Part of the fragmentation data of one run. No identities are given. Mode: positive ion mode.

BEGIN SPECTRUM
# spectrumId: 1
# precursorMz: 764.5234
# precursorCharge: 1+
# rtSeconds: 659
#mz;Intensity
60.0435;432
101.0702;264
102.0910;1000
END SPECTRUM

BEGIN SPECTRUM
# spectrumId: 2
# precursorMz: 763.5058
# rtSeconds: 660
#mz;Intensity
59.0596;25
60.0437;79
101.0704;1000
102.0906;225
763.5172;299
END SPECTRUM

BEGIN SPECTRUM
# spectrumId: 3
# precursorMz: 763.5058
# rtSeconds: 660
#mz;Intensity
59.0595;47
60.0434;171
101.0703;1000
102.0907;146
END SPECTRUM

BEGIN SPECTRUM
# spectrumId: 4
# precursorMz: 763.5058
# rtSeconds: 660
#mz;Intensity
59.0595;235
60.0436;469
101.0704;1000
102.0904;64
END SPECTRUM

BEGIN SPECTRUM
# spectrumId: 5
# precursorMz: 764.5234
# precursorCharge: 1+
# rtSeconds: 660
#mz;Intensity
60.0437;370
101.0702;235
102.0909;1000
END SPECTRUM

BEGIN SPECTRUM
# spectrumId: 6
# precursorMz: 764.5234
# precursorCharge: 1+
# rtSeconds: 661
#mz;Intensity
59.0593;72
60.0439;1000
101.0702;203
102.0906;201
END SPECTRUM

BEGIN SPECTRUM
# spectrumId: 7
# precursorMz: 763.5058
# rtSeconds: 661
#mz;Intensity
59.0595;31
60.0436;89
101.0702;1000
102.0904;183
763.5168;274
END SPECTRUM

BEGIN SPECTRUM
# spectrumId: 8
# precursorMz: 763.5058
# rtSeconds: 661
#mz;Intensity
59.0597;54
60.0436;141
101.0704;1000
102.0906;119
END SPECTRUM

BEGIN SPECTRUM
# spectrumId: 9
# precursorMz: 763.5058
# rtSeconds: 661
#mz;Intensity
59.0594;257
60.0435;384
101.0703;1000
102.0905;53
END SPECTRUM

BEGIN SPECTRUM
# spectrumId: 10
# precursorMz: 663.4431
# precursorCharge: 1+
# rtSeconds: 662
#mz;Intensity
319.1188;13
383.1382;37
394.2721;14
439.2023;63
495.2624;171
495.7729;25
496.2724;25
548.7162;14
551.3287;454
551.4854;11
552.3300;37
607.2571;41
607.3911;1000
607.5796;14
607.6064;11
607.6730;12
608.1091;17
608.3915;161
END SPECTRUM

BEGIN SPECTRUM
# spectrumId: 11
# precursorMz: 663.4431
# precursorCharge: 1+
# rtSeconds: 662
#mz;Intensity
40.9596;19
57.0685;164
102.0936;18
106.0729;16
133.1000;18
303.1129;17
333.1956;15
351.2088;20
383.1400;182
439.2036;674
439.8586;24
440.2067;31
495.2661;1000
495.3643;17
496.2698;66
497.0503;14
551.3268;263
607.3868;74
END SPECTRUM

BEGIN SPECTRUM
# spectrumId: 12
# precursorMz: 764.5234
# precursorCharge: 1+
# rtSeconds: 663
#mz;Intensity
59.0602;15
60.0437;352
101.0701;367
102.0907;1000
END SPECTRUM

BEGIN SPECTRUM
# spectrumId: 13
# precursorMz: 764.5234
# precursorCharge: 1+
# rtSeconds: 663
#mz;Intensity
59.0593;31
60.0436;819
101.0701;562
102.0907;1000
END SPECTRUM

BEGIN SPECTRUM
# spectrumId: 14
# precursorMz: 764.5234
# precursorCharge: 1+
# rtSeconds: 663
#mz;Intensity
59.0595;86
60.0436;1000
101.0701;359
102.0905;185
END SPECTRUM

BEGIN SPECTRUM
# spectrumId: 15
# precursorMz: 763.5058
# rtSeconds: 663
#mz;Intensity
59.0602;20
60.0435;52
101.0702;1000
102.0907;147
END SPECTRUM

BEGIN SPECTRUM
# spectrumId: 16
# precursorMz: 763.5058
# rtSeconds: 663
#mz;Intensity
59.0594;212
60.0435;277
101.0702;1000
102.0902;32
END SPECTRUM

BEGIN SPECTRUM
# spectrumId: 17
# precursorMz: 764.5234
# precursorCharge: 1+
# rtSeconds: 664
#mz;Intensity
59.0601;11
60.0437;309
101.0700;466
102.0908;1000
764.5329;359
END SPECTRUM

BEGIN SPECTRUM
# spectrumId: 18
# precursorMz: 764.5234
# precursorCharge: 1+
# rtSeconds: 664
#mz;Intensity
59.0597;102
60.0437;1000
101.0701;314
102.0906;222
END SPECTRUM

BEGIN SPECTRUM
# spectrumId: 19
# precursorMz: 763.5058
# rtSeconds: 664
#mz;Intensity
59.0595;277
60.0435;228
101.0701;1000
102.0904;53
END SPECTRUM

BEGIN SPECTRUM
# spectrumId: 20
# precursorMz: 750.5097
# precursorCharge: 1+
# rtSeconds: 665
#mz;Intensity
60.0443;123
88.0754;1000
664.4551;18
750.5191;464
END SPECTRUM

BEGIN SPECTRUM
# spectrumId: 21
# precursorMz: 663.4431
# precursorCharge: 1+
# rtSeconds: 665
#mz;Intensity
495.2560;24
607.3889;153
663.4531;1000
END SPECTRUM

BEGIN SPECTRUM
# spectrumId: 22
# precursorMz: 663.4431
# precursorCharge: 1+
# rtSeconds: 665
#mz;Intensity
60.0432;108
495.2639;141
505.3209;17
551.3255;549
551.5577;21
607.3886;595
608.3849;94
645.4405;50
663.4489;1000
END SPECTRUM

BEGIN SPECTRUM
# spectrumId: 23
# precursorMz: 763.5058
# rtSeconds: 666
#mz;Intensity
59.0597;37
60.0436;47
101.0702;1000
102.0905;113
763.5140;210
END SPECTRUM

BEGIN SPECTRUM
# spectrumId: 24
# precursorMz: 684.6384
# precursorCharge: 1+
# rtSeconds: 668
#mz;Intensity
60.0456;75
72.0437;48
90.0535;34
94.9860;20
219.2154;23
252.2684;24
264.2677;90
282.2801;342
283.2856;35
300.2882;95
384.3810;58
456.3997;85
639.4885;33
648.6265;127
666.6370;1000
666.8732;30
667.6409;35
684.6470;738
END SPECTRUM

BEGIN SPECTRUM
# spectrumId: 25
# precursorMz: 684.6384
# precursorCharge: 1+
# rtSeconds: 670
#mz;Intensity
60.0432;90
97.1030;17
99.1182;30
163.1453;31
264.2684;38
270.2799;33
282.2799;282
300.2874;64
384.3840;34
426.4011;16
456.4081;25
630.6267;23
648.6260;97
649.6190;26
666.6390;1000
667.3475;16
667.6419;77
684.6486;540
END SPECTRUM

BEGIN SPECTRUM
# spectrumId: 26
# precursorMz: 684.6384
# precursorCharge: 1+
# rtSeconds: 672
#mz;Intensity
60.0436;153
186.2206;32
264.2684;75
282.2758;355
283.2827;37
300.2861;36
318.2975;66
384.3784;70
426.3864;61
456.3997;26
550.3490;25
630.6086;33
648.6287;140
649.6270;59
666.6363;1000
667.6146;36
667.6425;97
684.6483;475
END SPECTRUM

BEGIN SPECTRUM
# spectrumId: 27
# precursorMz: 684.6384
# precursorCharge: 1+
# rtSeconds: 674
#mz;Intensity
90.0531;48
264.2619;52
265.2517;74
282.2794;315
300.2920;59
384.3833;126
404.6677;27
584.3861;27
630.6110;71
648.6307;119
666.6387;1000
666.7394;11
667.4446;11
667.5160;29
667.6415;129
667.7243;13
684.6477;758
END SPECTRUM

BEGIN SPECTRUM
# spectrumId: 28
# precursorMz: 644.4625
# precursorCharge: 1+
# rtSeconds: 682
#mz;Intensity
59.0722;135
60.0436;191
162.1138;190
316.2197;112
446.3038;190
515.3616;219
599.4769;276
626.4581;207
627.3840;251
627.4622;1000
628.4753;78
629.7236;185
END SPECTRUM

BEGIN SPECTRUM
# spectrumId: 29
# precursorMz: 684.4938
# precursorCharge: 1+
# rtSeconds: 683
#mz;Intensity
274.1628;51
443.3004;7
566.1910;23
639.5054;9
639.9207;12
666.4810;35
667.4992;323
667.9539;22
669.5806;10
670.1452;12
684.5035;1000
END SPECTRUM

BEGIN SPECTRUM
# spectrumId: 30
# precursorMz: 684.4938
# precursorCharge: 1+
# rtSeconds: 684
#mz;Intensity
265.2537;101
295.1513;60
319.1635;82
384.2781;36
426.3934;58
456.3703;67
474.3754;100
528.3890;46
624.4828;93
630.6172;54
638.3915;62
638.4944;50
639.5060;250
666.4910;166
666.6400;229
667.4992;1000
668.4959;58
684.4929;376
END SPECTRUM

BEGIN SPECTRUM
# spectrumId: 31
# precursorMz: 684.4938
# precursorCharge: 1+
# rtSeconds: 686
#mz;Intensity
60.0436;55
200.1327;24
282.2787;67
300.2860;72
438.2502;24
456.3695;46
515.3771;29
528.3953;33
584.4529;77
638.4881;28
639.5087;172
649.6267;56
666.4922;131
666.6384;106
667.4982;1000
667.6232;32
668.5076;53
680.5086;29
END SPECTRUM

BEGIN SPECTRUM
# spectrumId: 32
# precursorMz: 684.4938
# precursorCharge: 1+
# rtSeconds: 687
#mz;Intensity
58.0647;43
627.4878;7
666.1864;6
666.4977;78
666.6411;46
667.4982;297
668.8920;8
682.1412;8
684.5024;1000
END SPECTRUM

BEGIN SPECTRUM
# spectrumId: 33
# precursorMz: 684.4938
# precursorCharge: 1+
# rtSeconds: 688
#mz;Intensity
59.0721;28
60.0430;45
113.0591;26
117.0780;91
186.2188;38
236.1510;34
260.1487;77
276.1373;41
319.1632;23
330.2176;28
360.1928;36
384.3901;35
638.4962;48
639.5099;163
666.4919;99
666.6379;215
667.4997;1000
668.5024;51
END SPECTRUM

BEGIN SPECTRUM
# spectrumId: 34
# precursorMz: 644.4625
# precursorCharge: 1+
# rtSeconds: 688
#mz;Intensity
59.0726;18
117.0778;13
202.1429;7
218.1368;8
345.2489;8
456.3672;28
457.3667;8
474.3759;16
515.3753;25
516.9310;6
571.4409;16
599.4725;96
624.9093;5
626.4656;30
627.4681;261
628.4705;18
641.3663;8
644.4709;1000
END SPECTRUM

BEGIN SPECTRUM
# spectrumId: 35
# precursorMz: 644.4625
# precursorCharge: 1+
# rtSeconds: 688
#mz;Intensity
59.0722;535
117.0777;333
144.1000;108
260.1487;102
319.1626;473
344.2393;286
403.2556;183
416.2625;196
456.3691;97
474.3787;107
515.3798;1000
528.3858;174
571.4476;105
584.4536;161
599.4718;850
626.4598;291
627.4666;608
644.4675;971
END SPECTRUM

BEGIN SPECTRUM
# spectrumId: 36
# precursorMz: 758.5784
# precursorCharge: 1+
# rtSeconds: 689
#mz;Intensity
43.0516;43
223.0909;53
377.2480;21
391.2835;65
393.2983;82
406.3313;20
415.2836;124
480.3709;40
502.3500;11
603.4216;29
655.5251;27
671.5217;1000
671.8634;12
671.8994;15
672.5266;88
684.5546;214
714.6006;35
758.5823;86
END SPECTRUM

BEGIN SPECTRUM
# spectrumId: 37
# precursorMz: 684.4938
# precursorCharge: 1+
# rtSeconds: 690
#mz;Intensity
118.0339;47
332.1859;17
605.4601;9
638.4182;13
639.5063;58
647.7075;9
666.4901;115
666.6320;17
666.6855;14
667.5005;357
668.1945;18
668.5043;8
684.5031;1000
END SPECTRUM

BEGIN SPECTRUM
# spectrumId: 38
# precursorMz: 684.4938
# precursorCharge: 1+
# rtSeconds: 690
#mz;Intensity
101.0728;39
185.0793;37
260.1446;39
282.2791;78
330.2209;57
368.2463;33
428.2650;36
456.3700;73
474.3821;89
528.3908;112
639.5045;151
640.5148;58
666.4879;105
666.6342;200
667.5021;1000
667.7061;38
668.4937;99
684.5040;358
END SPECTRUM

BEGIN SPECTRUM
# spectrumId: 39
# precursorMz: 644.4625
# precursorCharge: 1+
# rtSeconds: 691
#mz;Intensity
59.0729;19
319.3436;6
344.2442;26
515.3780;48
566.5945;8
571.4412;42
584.4537;15
599.4739;86
600.4793;26
626.4590;136
627.4664;175
627.7742;14
628.4830;17
636.2631;10
644.4711;1000
END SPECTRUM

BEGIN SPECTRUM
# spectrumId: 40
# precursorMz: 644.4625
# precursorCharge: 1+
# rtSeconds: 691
#mz;Intensity
59.0723;499
117.0775;202
274.1632;185
319.1645;165
332.1619;115
344.2435;74
403.2578;134
456.3657;198
472.3530;93
515.3781;750
528.3938;179
584.4027;156
599.4799;535
600.4708;80
626.4608;286
627.4705;1000
628.4672;95
644.4681;438
END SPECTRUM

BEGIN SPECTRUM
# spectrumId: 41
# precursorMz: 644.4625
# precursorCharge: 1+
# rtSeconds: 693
#mz;Intensity
162.1093;24
515.3774;33
528.3833;24
570.1869;10
584.4510;106
599.4721;106
599.9752;5
600.4737;32
627.4717;239
628.4908;26
644.4719;1000
END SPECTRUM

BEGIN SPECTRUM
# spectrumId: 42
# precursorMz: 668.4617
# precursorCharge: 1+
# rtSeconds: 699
#mz;Intensity
59.0722;183
60.0792;139
332.1684;78
375.2233;133
388.2313;141
406.2475;173
416.2560;83
428.2633;146
480.3560;67
536.2680;182
538.3665;151
539.3832;279
567.4088;79
594.4385;71
623.4754;1000
650.4594;248
651.4694;499
668.4579;278
END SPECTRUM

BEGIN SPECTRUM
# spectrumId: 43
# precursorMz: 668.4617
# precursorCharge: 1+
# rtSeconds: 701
#mz;Intensity
102.0903;342
186.2200;191
330.2306;254
372.2365;114
428.2580;78
483.3221;94
498.3448;99
548.3804;75
552.8326;109
608.4489;177
623.4769;646
647.0244;51
650.4581;457
651.4708;1000
652.4742;100
END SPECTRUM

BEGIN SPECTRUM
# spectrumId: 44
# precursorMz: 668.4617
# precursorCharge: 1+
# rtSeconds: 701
#mz;Intensity
102.0901;111
117.0780;262
187.2295;170
351.1081;73
402.2445;151
416.2628;90
498.3629;105
512.3452;109
535.2832;173
539.3806;384
540.3818;267
553.3937;179
595.4414;118
608.4158;122
623.4764;459
650.4634;301
651.4698;1000
668.4631;335
END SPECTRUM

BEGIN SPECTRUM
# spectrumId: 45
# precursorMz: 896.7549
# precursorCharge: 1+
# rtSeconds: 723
#mz;Intensity
125.0963;44
193.1544;23
261.2209;53
583.4671;35
597.4752;75
599.5020;1000
600.5052;119
600.8632;22
601.5191;23
685.5339;24
738.5892;24
805.6258;22
850.6195;70
851.3530;23
851.7164;19
879.7437;385
880.7484;38
896.7673;738
END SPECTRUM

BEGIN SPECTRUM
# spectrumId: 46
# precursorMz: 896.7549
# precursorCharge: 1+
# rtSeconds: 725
#mz;Intensity
111.1163;37
179.1792;37
233.1917;21
243.2088;28
263.2350;66
320.2643;25
527.4048;35
597.4847;32
599.5038;1000
600.5065;50
601.5068;44
617.5011;36
685.5312;22
823.6780;24
850.6292;31
861.7513;36
879.6903;35
879.7413;203
END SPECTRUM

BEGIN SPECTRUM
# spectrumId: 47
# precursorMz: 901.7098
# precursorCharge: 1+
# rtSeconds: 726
#mz;Intensity
57.0318;86
83.0858;24
95.0871;37
160.1658;40
173.1290;103
245.2286;17
280.2401;35
303.2280;45
599.4974;95
621.4846;239
621.8407;9
781.5983;20
901.7231;1000
END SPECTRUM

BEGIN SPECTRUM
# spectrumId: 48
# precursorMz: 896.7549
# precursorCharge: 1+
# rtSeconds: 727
#mz;Intensity
57.0706;25
99.0779;38
113.0947;18
125.1325;16
245.2229;28
261.2202;23
263.2301;29
339.2918;32
475.3696;29
597.4816;84
599.5035;1000
600.5046;100
601.5203;67
698.5418;17
833.6208;23
850.6231;81
879.7394;358
880.7394;52
END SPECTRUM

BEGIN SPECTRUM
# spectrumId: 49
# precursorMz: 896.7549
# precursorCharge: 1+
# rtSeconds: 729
#mz;Intensity
102.0931;14
317.2515;15
597.4760;14
599.4985;84
833.6185;37
849.6292;11
850.6241;51
879.7431;101
880.7361;11
896.7679;1000
END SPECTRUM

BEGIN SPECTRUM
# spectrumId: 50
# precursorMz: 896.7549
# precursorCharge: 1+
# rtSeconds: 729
#mz;Intensity
60.0431;42
97.1016;35
102.0907;184
243.2087;56
263.2318;49
505.4144;48
543.4856;34
573.4760;26
597.4844;81
599.5004;1000
600.5099;40
601.5120;88
615.5032;44
638.4619;61
850.6241;252
879.7409;409
880.7462;49
896.7682;710
END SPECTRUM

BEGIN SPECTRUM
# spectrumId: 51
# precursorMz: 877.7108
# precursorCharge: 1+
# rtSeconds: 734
#mz;Intensity
57.0733;11
285.1848;63
320.2642;75
575.4978;116
576.5009;39
597.4839;106
598.4901;10
599.5042;58
621.4835;192
622.4850;82
875.0114;56
877.7202;1000
END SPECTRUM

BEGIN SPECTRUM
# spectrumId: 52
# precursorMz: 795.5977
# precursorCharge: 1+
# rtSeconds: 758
#mz;Intensity
67.0528;72
69.0714;59
111.0798;119
135.1132;42
195.0995;248
263.2349;45
459.3432;41
491.3716;43
493.3733;82
512.5330;20
513.3578;39
515.3698;161
516.3741;64
576.3965;30
601.5213;31
623.4957;141
727.5214;46
795.6096;1000
END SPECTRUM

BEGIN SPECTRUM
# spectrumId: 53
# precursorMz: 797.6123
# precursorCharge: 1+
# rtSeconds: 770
#mz;Intensity
60.0431;582
95.0836;122
102.0900;388
195.0968;1000
205.0769;226
493.3789;72
495.4100;202
513.3552;598
515.3674;730
516.3749;285
517.3887;62
603.5323;509
625.5238;197
626.5272;135
687.4147;75
END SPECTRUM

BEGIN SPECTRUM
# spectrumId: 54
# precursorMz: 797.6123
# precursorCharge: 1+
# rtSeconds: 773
#mz;Intensity
46.0650;249
57.0680;161
60.0431;362
67.0544;42
81.0678;159
109.0998;249
111.1165;48
195.0993;881
493.3887;142
493.5500;86
515.3679;1000
516.3743;60
517.3762;108
597.4845;78
603.5325;185
625.5145;361
729.5153;112
795.6751;33
END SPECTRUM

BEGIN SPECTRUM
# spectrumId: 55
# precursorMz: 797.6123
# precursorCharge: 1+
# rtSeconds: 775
#mz;Intensity
60.0439;374
102.0909;36
135.1142;58
195.0974;560
265.2516;35
423.2451;52
465.2365;76
511.1104;81
513.3489;80
515.3685;1000
516.2733;72
603.5405;491
603.7019;49
621.9220;47
625.5131;219
729.5333;55
782.2353;95
END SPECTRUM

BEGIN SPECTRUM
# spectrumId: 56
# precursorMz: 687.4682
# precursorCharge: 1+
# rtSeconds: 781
#mz;Intensity
81.0695;166
153.1247;36
155.1065;275
195.0995;701
383.2393;102
405.2222;756
431.2372;74
493.3920;179
515.3702;1000
683.3519;61
END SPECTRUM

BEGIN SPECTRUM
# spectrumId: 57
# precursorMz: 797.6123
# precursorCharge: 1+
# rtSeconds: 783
#mz;Intensity
50.0625;241
60.0432;560
102.0901;1000
195.0994;816
495.3863;267
729.5623;121
END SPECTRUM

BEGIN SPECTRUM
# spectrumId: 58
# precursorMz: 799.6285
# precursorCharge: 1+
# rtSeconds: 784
#mz;Intensity
60.0432;126
73.0741;23
102.0902;180
278.1144;21
496.4028;30
600.4619;18
600.5127;9
794.9879;6
799.6398;1000
END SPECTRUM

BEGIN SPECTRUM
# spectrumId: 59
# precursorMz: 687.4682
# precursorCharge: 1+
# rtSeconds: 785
#mz;Intensity
102.0904;1000
END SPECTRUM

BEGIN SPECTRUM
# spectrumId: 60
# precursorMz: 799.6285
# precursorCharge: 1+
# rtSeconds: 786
#mz;Intensity
60.0431;133
69.0697;14
95.0837;77
195.0989;194
251.2021;21
265.2627;27
493.3897;43
493.5423;6
495.4022;109
515.3679;113
516.9553;6
517.3817;130
549.3442;11
605.5515;19
627.5221;22
796.4120;11
799.6376;1000
END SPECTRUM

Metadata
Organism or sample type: Penicillium atrosanguineum
Acquired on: 6545 Q-TOF LC/MS
Preparation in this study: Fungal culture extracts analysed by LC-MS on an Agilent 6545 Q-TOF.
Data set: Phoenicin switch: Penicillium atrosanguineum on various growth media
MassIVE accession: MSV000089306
